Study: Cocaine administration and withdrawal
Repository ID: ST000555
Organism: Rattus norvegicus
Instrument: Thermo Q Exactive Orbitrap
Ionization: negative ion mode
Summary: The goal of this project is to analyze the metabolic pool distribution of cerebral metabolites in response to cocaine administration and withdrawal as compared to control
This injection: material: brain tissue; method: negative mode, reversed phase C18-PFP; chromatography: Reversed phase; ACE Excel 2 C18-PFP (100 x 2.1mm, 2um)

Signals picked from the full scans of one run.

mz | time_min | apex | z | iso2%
638.4 | 5.20 | 7.1e3 | - | -
620.1 | 5.20 | 6.7e3 | - | -
256.2 | 5.20 | 6.6e3 | - | -
851.1 | 5.20 | 6.3e3 | - | -
970.7 | 5.20 | 6.2e3 | - | -
397.2 | 5.21 | 6.1e4 | 1 | -
287.1 | 5.21 | 4.2e4 | - | -
647.6 | 5.21 | 1.7e4 | - | -
388.2 | 5.21 | 1.4e4 | - | -
978.4 | 5.21 | 1.2e4 | - | -
729.3 | 5.21 | 1.1e4 | - | -
219.2 | 5.21 | 1.0e4 | - | -
622.5 | 5.21 | 8.3e3 | - | -
945.7 | 5.21 | 7.7e3 | - | -
401.5 | 5.21 | 7.5e3 | - | -
466.5 | 5.21 | 7.5e3 | - | -
942.1 | 5.21 | 7.3e3 | - | -
812.4 | 5.21 | 6.4e3 | - | -
243.2 | 5.21 | 5.2e4 | - | -
91.0 | 5.21 | 2.5e4 | - | -
358.3 | 5.21 | 1.8e4 | - | -
444.6 | 5.21 | 1.8e4 | - | -
912.8 | 5.21 | 1.8e4 | - | -
348.5 | 5.21 | 1.7e4 | - | -
395.3 | 5.21 | 1.6e4 | - | -
366.3 | 5.21 | 1.6e4 | - | -
461.5 | 5.21 | 1.2e4 | - | -
715.0 | 5.21 | 1.0e4 | - | -
758.9 | 5.21 | 1.0e4 | - | -
934.1 | 5.21 | 7.6e3 | - | -
668.4 | 5.21 | 6.6e3 | - | -
685.4 | 5.22 | 5.4e4 | - | -
307.3 | 5.22 | 4.2e4 | - | -
339.1 | 5.22 | 3.9e4 | - | -
357.3 | 5.22 | 3.5e4 | - | -
453.6 | 5.22 | 2.9e4 | - | -
414.2 | 5.22 | 2.4e4 | - | -
403.4 | 5.22 | 2.2e4 | - | -
877.3 | 5.22 | 1.6e4 | - | -
626.2 | 5.22 | 1.6e4 | - | -
